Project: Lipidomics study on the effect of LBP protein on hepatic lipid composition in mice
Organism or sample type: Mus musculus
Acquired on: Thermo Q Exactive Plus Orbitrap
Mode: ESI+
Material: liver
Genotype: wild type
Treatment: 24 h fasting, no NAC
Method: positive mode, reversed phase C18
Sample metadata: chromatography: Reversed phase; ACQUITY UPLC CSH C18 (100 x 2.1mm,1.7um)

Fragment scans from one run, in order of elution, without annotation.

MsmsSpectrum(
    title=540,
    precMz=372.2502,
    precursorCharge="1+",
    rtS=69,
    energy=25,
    mz=[86.0967,89.0598,110.9609,124.1566,184.8403,186.9686,254.8730,301.2225,354.2501,354.3344,372.2483],
    intensity=[4,3,2,2,2,3,2,5,4,3,100]
)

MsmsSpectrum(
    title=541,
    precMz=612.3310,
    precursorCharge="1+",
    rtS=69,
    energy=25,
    mz=[91.0545,106.0652,181.1005,198.1273,313.2717,339.2882,577.5181],
    intensity=[21,2,5,100,1,1,3]
)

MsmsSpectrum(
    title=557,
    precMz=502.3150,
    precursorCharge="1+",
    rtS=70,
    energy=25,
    mz=[86.9090,88.1124,119.0854],
    intensity=[3,100,4]
)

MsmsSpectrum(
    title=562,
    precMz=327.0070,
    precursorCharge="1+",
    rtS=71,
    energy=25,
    mz=[88.0218,116.0528,197.9996,228.9644,297.9680,327.0068],
    intensity=[22,100,1,3,4,50]
)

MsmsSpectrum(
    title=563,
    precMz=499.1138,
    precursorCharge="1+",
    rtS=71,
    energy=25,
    mz=[84.9116,499.1139],
    intensity=[100,11]
)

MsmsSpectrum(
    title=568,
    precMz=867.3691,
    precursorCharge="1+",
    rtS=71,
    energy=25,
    mz=[113.2868,453.1664],
    intensity=[1,100]
)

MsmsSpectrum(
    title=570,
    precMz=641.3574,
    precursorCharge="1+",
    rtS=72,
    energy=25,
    mz=[184.0991,185.1068,227.1537],
    intensity=[56,7,100]
)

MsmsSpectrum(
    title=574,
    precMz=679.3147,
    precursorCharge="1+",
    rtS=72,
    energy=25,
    mz=[81.0450,122.0712,144.0476,227.7366,265.1112,265.1407,271.9268,301.2372,304.9731,627.6572],
    intensity=[3,100,29,4,32,4,2,3,2,2]
)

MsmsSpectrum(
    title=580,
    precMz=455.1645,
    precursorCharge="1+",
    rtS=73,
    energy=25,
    mz=[144.9172,228.0082,301.2393,455.1673],
    intensity=[1,1,1,100]
)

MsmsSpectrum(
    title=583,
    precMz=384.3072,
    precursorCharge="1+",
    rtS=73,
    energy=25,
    mz=[96.0732,96.0809,301.2145,384.3068],
    intensity=[1,1,1,100]
)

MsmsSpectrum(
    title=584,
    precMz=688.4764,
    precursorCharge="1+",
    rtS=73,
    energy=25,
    mz=[133.0862,274.2383,274.2730,301.2097],
    intensity=[1,2,100,1]
)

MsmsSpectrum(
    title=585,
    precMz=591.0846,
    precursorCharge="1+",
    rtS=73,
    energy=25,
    mz=[88.0219,116.0529,297.9673,327.0068],
    intensity=[4,30,2,100]
)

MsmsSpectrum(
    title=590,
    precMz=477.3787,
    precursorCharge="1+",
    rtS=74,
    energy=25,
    mz=[102.1279],
    intensity=[100]
)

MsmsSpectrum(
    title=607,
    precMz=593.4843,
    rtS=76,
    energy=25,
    mz=[88.0220,116.0528,117.0563,118.0486,299.9660,327.0069,327.0480,328.0094,329.0047,330.0083,593.4820],
    intensity=[2,13,1,1,1,9,1,2,33,3,100]
)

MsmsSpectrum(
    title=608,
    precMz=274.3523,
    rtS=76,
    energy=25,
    mz=[88.0759,106.0865,256.2625],
    intensity=[42,50,100]
)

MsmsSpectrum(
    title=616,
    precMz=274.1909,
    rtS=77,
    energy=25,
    mz=[88.0761,106.0864,256.2633],
    intensity=[44,60,100]
)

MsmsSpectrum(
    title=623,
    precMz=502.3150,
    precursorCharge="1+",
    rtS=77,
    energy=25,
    mz=[86.9090,88.0763,88.1124,119.0856],
    intensity=[2,1,100,6]
)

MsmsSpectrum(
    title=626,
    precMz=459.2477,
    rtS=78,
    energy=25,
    mz=[119.0855,120.0888,129.0545,133.0653,135.0804,136.0839,137.8739,228.9850,281.1379,415.2088,442.1891,459.2488],
    intensity=[100,27,2,2,15,4,2,3,2,3,12,7]
)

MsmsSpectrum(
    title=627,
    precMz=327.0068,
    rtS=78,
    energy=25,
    mz=[88.0219,116.0528,228.9644,297.9679,327.0070],
    intensity=[22,100,3,5,52]
)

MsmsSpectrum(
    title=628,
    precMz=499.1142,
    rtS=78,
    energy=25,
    mz=[84.9116,499.1136],
    intensity=[100,8]
)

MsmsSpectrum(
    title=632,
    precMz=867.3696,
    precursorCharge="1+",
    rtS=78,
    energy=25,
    mz=[227.9455,453.1662],
    intensity=[1,100]
)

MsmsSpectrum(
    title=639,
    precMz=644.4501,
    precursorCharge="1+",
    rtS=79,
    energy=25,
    mz=[133.0853,226.7388,230.2471,283.0173,284.0199],
    intensity=[1,2,100,3,1]
)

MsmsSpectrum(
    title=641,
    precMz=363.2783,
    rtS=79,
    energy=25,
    mz=[186.1273,256.2623,257.2662,300.2891,301.2915,345.3198,363.2775],
    intensity=[9,4,17,5,49,3,100]
)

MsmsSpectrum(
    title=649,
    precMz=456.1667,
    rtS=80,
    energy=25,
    mz=[102.1277,114.0375,115.0112,139.8503,301.8998,420.3235,438.3391,456.1697],
    intensity=[1,1,1,1,1,1,1,100]
)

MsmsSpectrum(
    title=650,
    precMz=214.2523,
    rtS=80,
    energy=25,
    mz=[95.0856,214.2523],
    intensity=[1,100]
)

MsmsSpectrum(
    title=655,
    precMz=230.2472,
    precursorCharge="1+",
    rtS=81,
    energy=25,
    mz=[212.2366,230.2472],
    intensity=[3,100]
)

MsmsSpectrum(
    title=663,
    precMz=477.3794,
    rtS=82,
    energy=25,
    mz=[102.1279,116.0529],
    intensity=[100,1]
)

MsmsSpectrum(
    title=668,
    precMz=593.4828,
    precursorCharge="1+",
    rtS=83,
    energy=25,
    mz=[116.0526,170.1599,231.1740,311.6600,327.0060,329.0049,330.0076,390.2554,593.4821],
    intensity=[4,1,2,1,3,12,1,2,100]
)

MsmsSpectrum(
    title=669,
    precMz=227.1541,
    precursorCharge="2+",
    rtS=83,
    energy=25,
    mz=[184.0991,185.1076,212.1258],
    intensity=[100,9,11]
)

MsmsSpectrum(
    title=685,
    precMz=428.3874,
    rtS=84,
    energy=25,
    mz=[107.0926,107.1014,116.0530,172.1156,357.2672,410.3397,428.3872],
    intensity=[1,1,1,1,1,1,100]
)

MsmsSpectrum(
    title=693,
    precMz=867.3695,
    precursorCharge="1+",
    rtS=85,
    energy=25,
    mz=[89.0422,184.0736,204.9575,301.2172,301.2523,342.8802,453.1665],
    intensity=[1,1,1,4,1,1,100]
)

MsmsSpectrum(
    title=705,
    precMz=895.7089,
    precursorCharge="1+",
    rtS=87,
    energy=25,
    mz=[80.0729,86.0968,184.0730,301.2167,393.8403,458.8277,531.2518,547.6395,568.3421,722.9464,895.7181],
    intensity=[9,9,13,16,10,11,9,10,12,9,100]
)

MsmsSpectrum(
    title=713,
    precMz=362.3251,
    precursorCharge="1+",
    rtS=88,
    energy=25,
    mz=[79.0545,81.0700,105.0696,119.0853,126.0218,228.2312,256.2622,300.2885,344.3134,362.3250],
    intensity=[1,1,1,1,1,1,6,15,1,100]
)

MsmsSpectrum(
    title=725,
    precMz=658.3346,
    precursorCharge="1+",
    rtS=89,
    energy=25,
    mz=[79.0546,81.0703,91.0545,93.0701,95.0857,119.0856,122.0599,146.9814,158.0809,176.0915,220.0364,385.2726,531.2471,590.3221],
    intensity=[4,4,5,6,3,4,4,4,6,4,21,100,11,7]
)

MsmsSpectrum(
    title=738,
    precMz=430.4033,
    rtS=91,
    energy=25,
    mz=[226.7455,301.2245,394.2988,395.3662,412.3579,430.4048],
    intensity=[1,1,1,1,1,100]
)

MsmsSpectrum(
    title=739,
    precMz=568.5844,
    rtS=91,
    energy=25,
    mz=[86.0968,104.1072,124.9997,184.0729,550.3284],
    intensity=[4,5,2,100,2]
)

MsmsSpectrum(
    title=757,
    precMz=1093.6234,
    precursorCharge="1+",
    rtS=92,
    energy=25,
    mz=[86.0968,104.1072,124.9998,184.0730,550.3278,568.3384],
    intensity=[3,6,1,100,4,28]
)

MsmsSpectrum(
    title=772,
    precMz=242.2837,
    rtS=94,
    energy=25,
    mz=[174.1306,226.7970,242.2835],
    intensity=[1,1,100]
)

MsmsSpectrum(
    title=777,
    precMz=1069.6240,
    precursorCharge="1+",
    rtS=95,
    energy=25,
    mz=[86.0968,104.1072,124.9996,184.0729,526.3276,544.3383,568.3388],
    intensity=[3,4,1,100,3,22,6]
)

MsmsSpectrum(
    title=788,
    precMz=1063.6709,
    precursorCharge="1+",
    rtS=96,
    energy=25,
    mz=[86.0968,104.1071,124.9997,184.0729,198.0888,502.3277,520.3386,526.3275,544.3384,1063.6713],
    intensity=[3,3,1,100,1,1,14,2,15,3]
)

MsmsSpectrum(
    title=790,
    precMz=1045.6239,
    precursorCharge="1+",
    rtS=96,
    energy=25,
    mz=[86.0968,104.1072,124.9998,184.0729,502.3282,520.3388,544.3383],
    intensity=[2,2,1,100,3,23,5]
)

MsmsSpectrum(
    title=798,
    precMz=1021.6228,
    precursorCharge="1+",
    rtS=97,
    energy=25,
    mz=[86.0968,104.1071,124.9997,184.0729,502.3271,520.3387,544.3370],
    intensity=[2,2,1,100,3,26,1]
)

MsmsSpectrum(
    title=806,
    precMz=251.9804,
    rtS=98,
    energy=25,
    mz=[116.0529,148.0245,177.9742,195.9847,210.9536,227.9573,228.9645,251.9803],
    intensity=[6,6,5,2,3,2,100,16]
)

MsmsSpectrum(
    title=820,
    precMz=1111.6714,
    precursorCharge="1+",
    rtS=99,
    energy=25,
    mz=[86.0968,104.1071,124.9996,146.9814,184.0728,198.0883,526.3272,544.3383,550.3281,568.3383,1111.6725],
    intensity=[3,12,1,1,100,1,2,16,2,18,2]
)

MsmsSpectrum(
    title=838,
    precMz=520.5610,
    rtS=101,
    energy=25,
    mz=[86.0968,104.1071,124.9995,184.0729,502.3273],
    intensity=[4,9,2,100,2]
)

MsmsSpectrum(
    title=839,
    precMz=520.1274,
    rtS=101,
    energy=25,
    mz=[86.0968,104.1071,124.9994,184.0729,502.3276],
    intensity=[3,9,1,100,3]
)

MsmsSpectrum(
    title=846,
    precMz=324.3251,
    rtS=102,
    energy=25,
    mz=[81.0785,81.0846,324.3251],
    intensity=[1,1,100]
)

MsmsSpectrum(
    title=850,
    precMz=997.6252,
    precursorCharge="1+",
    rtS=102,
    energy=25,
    mz=[86.0967,104.1071,124.9999,184.0729,502.3281,520.3386],
    intensity=[2,10,1,100,5,40]
)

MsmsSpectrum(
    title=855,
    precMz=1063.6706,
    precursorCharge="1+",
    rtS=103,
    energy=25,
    mz=[86.0968,104.1072,184.0729,198.0887,502.3276,520.3386,526.3291,544.3382,1063.6693],
    intensity=[3,13,100,1,3,20,3,21,4]
)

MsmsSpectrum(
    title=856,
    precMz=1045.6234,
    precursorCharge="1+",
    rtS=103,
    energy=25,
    mz=[86.0968,104.1072,124.9998,184.0729,502.3284,520.3387,526.3278,544.3382,568.3374],
    intensity=[3,11,1,100,4,29,1,11,2]
)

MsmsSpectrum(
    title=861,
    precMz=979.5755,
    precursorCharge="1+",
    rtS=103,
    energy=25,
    mz=[81.0704,95.0859,119.0853,121.1007,203.1788,216.0629,269.2251,330.2777,337.2726,361.2726,460.2816,478.2914,484.2821,502.2914],
    intensity=[3,2,2,2,5,2,4,2,100,96,2,7,3,10]
)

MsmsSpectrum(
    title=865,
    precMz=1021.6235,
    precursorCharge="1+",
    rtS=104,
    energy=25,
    mz=[86.0968,104.1072,124.9999,184.0730,502.3275,520.3388,544.3387],
    intensity=[2,11,1,100,5,41,6]
)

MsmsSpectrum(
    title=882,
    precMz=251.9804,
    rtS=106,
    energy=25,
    mz=[116.0529,135.9811,148.0246,177.9741,195.9851,210.9533,227.9565,228.9645,251.9803],
    intensity=[6,1,6,5,1,4,1,100,16]
)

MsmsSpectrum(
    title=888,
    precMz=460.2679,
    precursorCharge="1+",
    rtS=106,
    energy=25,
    mz=[100.0758,107.0856,116.0529,119.0855,129.0548,133.0644,135.0802,147.0647,148.0245,155.0099,164.0195,281.1374,301.2129,415.2098],
    intensity=[3,2,6,100,4,1,25,3,2,1,2,6,3,8]
)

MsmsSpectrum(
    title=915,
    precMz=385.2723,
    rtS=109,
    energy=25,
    mz=[79.0546,81.0703,91.0545,93.0701,95.0858,105.0699,107.0856,117.0698,119.0855,121.1011,131.0853,133.1008,145.1008,385.2716],
    intensity=[36,30,45,48,27,29,21,18,29,14,23,18,19,100]
)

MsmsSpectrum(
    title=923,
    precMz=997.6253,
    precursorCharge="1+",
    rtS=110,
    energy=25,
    mz=[86.0966,104.1072,124.9998,184.0730,301.2340,496.3386,502.3270,520.3389],
    intensity=[2,14,1,100,2,11,5,42]
)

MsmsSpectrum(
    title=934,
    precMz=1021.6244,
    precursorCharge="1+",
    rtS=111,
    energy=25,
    mz=[86.0966,104.1071,146.9814,184.0730,459.2467,483.2491,485.2584,496.3379,502.3307,518.3173,520.3384,542.3203,543.3228,544.3367],
    intensity=[3,15,3,100,2,2,2,7,4,2,29,2,2,9]
)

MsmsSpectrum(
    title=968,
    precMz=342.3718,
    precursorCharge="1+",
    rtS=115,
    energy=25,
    mz=[283.2829,301.2165,342.3721],
    intensity=[1,1,100]
)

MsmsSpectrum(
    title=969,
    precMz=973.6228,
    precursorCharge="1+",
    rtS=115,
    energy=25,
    mz=[86.0967,104.1071,124.0795,184.0729,301.2346,313.2711,478.3283,496.3386,520.3351],
    intensity=[3,44,1,63,1,1,13,100,2]
)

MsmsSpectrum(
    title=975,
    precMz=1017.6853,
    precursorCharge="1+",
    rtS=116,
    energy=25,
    mz=[86.0967,104.1071,184.0728,478.3281,496.3383,497.3423,504.3430,521.3411,522.3539,1017.6852],
    intensity=[3,22,100,6,38,1,3,1,22,6]
)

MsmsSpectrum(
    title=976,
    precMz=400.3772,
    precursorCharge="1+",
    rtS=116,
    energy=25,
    mz=[85.0288,88.0761,100.0816,100.0902,100.0986,144.1016,231.1846,239.2369,338.3406,341.2678,382.3660],
    intensity=[100,5,2,5,2,3,2,6,50,20,5]
)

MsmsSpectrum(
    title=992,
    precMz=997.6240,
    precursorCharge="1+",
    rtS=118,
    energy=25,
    mz=[86.0966,104.1072,124.0796,184.0730,227.2872,313.2728,459.2480,478.3288,496.3386,518.3217,519.3223,520.3340],
    intensity=[2,52,2,56,2,2,2,14,100,2,1,2]
)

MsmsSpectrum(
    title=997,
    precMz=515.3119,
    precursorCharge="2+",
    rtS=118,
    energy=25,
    mz=[86.0969,104.1071,105.1103,240.0983,313.2726,359.1801,478.2588,478.3268,479.3328,485.7760,486.2772,515.3123,534.2870,926.5203],
    intensity=[6,100,3,3,7,2,4,15,3,14,5,36,4,7]
)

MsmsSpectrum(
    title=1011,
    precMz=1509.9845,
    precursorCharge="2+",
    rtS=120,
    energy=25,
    mz=[86.0968,104.1072,105.1105,459.2470,460.2508,510.3545,511.3577,518.3205,519.3239,599.4375,1013.6537,1014.6564,1015.6467,1509.9839],
    intensity=[6,72,5,31,12,5,2,100,47,2,26,46,2,11]
)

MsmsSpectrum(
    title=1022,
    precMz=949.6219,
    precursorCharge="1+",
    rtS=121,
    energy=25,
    mz=[86.0968,104.1072,124.0792,184.0730,258.1097,313.2731,478.3283,496.3385],
    intensity=[2,43,1,51,1,1,15,100]
)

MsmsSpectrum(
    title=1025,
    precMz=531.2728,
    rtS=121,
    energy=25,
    mz=[81.0338,91.0544,104.1072,111.0441,119.0855,133.0646,184.0729,185.0762,186.0775,235.1486,263.1270,389.3061,390.3074,531.2728],
    intensity=[1,2,4,1,100,13,4,1,1,1,1,1,14,1]
)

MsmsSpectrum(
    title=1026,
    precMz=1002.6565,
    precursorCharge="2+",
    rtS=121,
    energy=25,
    mz=[86.0969,104.1072,184.0729,198.0891,459.2470,478.3279,496.3387,497.3411,510.3534,518.3204,522.3563,754.9871,1002.6579,1013.6343],
    intensity=[5,100,24,3,5,7,24,4,5,9,2,3,27,4]
)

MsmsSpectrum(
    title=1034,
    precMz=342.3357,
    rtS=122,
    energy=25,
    mz=[283.2623,342.3351],
    intensity=[100,50]
)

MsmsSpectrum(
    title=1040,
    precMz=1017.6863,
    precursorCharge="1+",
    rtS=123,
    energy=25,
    mz=[86.0967,104.1071,184.0729,258.1097,478.3280,496.3383,504.3438,510.3550,522.3542,1017.6863],
    intensity=[4,53,100,1,9,63,7,1,52,9]
)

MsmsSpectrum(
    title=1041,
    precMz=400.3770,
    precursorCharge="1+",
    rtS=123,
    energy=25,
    mz=[85.0288,88.0761,100.0904,100.0987,144.1019,239.2367,338.3408,341.2674,382.3649,400.3830],
    intensity=[23,1,2,1,1,1,15,4,1,100]
)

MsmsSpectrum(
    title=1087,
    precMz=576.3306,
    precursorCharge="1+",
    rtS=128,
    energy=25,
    mz=[111.0441,119.0855,133.0645,133.1009,135.0799,184.0746,235.1479,263.1274,301.2145,307.1168,339.2878,397.2006,411.1786,531.2734],
    intensity=[3,100,15,1,1,2,1,14,3,1,4,4,2,8]
)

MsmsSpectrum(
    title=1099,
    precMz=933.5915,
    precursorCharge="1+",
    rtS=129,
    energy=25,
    mz=[155.0101,198.0524,216.0627,265.2513,282.2783,308.2935,313.2727,339.2884,393.2395,419.2542,436.2814,454.2917,462.2969,480.3071],
    intensity=[5,2,5,3,4,6,75,100,7,6,19,30,23,36]
)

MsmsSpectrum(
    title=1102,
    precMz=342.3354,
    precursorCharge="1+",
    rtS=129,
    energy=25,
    mz=[283.2623,286.3099,342.3351],
    intensity=[100,1,53]
)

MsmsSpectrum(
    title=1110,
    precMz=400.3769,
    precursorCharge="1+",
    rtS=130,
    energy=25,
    mz=[85.0288,88.0762,100.0904,100.0987,239.2361,338.3407,341.2679,382.3670,400.3824],
    intensity=[22,2,1,1,1,15,4,2,100]
)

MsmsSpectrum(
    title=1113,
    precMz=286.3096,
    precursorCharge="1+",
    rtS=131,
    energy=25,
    mz=[83.0858,97.1012,110.9583,111.1169,141.1275,144.9124,155.1431,233.1891,251.1995,268.2990,269.2109,286.3095],
    intensity=[1,1,1,1,1,1,1,1,9,45,5,100]
)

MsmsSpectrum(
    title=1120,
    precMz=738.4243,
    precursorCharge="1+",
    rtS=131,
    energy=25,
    mz=[102.1279],
    intensity=[100]
)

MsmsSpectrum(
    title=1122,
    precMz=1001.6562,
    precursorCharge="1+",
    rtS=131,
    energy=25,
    mz=[86.0967,104.1072,184.0730,339.2877,480.3440,496.3405,504.3431,518.3257,522.3546,548.3696],
    intensity=[3,51,80,1,2,3,14,1,100,5]
)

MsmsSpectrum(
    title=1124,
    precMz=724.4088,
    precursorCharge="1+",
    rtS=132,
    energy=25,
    mz=[88.0760,88.1124,301.2328],
    intensity=[1,100,1]
)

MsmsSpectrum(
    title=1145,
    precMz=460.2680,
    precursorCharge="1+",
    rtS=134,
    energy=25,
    mz=[104.0527,119.0855,129.0542,133.0315,133.0648,135.0802,146.9815,147.0645,150.0582,281.1378,311.2372,313.2748,314.2742,415.2106],
    intensity=[4,100,3,2,2,27,14,3,9,4,3,2,9,10]
)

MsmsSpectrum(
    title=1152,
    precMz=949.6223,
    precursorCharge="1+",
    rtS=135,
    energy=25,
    mz=[86.0964,104.1071,124.0797,184.0729,258.1092,301.2047,301.2419,312.3246,313.2730,478.3283,496.3382],
    intensity=[1,46,2,48,1,1,1,2,1,12,100]
)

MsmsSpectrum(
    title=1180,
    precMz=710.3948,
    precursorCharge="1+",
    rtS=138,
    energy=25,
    mz=[94.8778,184.0727,282.8143,301.2288,355.3553,379.8243,627.5119],
    intensity=[24,100,23,25,20,22,28]
)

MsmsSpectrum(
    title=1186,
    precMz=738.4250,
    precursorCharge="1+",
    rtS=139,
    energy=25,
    mz=[102.1279],
    intensity=[100]
)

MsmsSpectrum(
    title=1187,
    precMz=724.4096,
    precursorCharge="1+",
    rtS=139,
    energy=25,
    mz=[88.0762,88.1124,184.0735],
    intensity=[1,100,1]
)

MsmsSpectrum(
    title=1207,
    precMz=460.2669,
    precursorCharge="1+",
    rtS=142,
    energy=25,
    mz=[119.0855,129.0544,133.0644,135.0802,146.9816,147.0648,176.9923,281.1380,301.2272,314.2766,399.2288,415.2100,417.1722,417.2364],
    intensity=[100,4,2,23,3,3,5,5,2,3,2,9,1,27]
)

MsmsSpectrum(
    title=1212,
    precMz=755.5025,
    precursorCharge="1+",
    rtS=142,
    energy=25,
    mz=[104.1071,127.8601,162.1183,184.0726,245.8685,301.2072,301.2449,528.0696,615.4026,615.5269,755.5010],
    intensity=[17,3,4,12,5,7,6,4,4,3,100]
)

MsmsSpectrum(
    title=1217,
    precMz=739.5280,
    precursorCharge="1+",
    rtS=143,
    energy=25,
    mz=[102.1279,103.1313,184.8727,184.8939,403.2628,459.2896,477.2987,739.5281],
    intensity=[10,2,1,1,2,1,1,100]
)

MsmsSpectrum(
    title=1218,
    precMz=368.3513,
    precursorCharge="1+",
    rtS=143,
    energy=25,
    mz=[293.0914,309.2779,368.3505],
    intensity=[1,100,60]
)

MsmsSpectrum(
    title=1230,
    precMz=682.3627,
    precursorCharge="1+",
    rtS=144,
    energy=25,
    mz=[184.0730,301.2104,301.2438,337.0221,393.0869,469.1177,499.3393,525.1791,581.2416,581.3481,623.3279,637.1824,637.3045,682.3728],
    intensity=[4,2,2,3,5,3,10,26,100,3,8,3,85,5]
)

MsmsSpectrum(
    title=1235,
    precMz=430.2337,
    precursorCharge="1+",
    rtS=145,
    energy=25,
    mz=[116.0528,172.1149,173.1179,211.1223,225.1385,226.1458],
    intensity=[7,11,1,4,2,100]
)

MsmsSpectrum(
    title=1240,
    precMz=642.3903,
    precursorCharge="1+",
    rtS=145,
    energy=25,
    mz=[148.0063,159.0775,164.0014,191.9961,192.0561,251.0691,283.0863,299.0816,414.3099,539.3275,555.3215,568.3490,583.3144,642.3903],
    intensity=[5,7,4,18,68,13,4,9,9,6,100,4,8,54]
)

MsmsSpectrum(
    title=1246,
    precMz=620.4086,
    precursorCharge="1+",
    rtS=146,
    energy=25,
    mz=[126.0246,127.0322,135.0801,184.0733,185.0977,186.1060,229.0875,517.3438,576.4177,620.4078],
    intensity=[2,1,3,2,100,2,3,2,50,10]
)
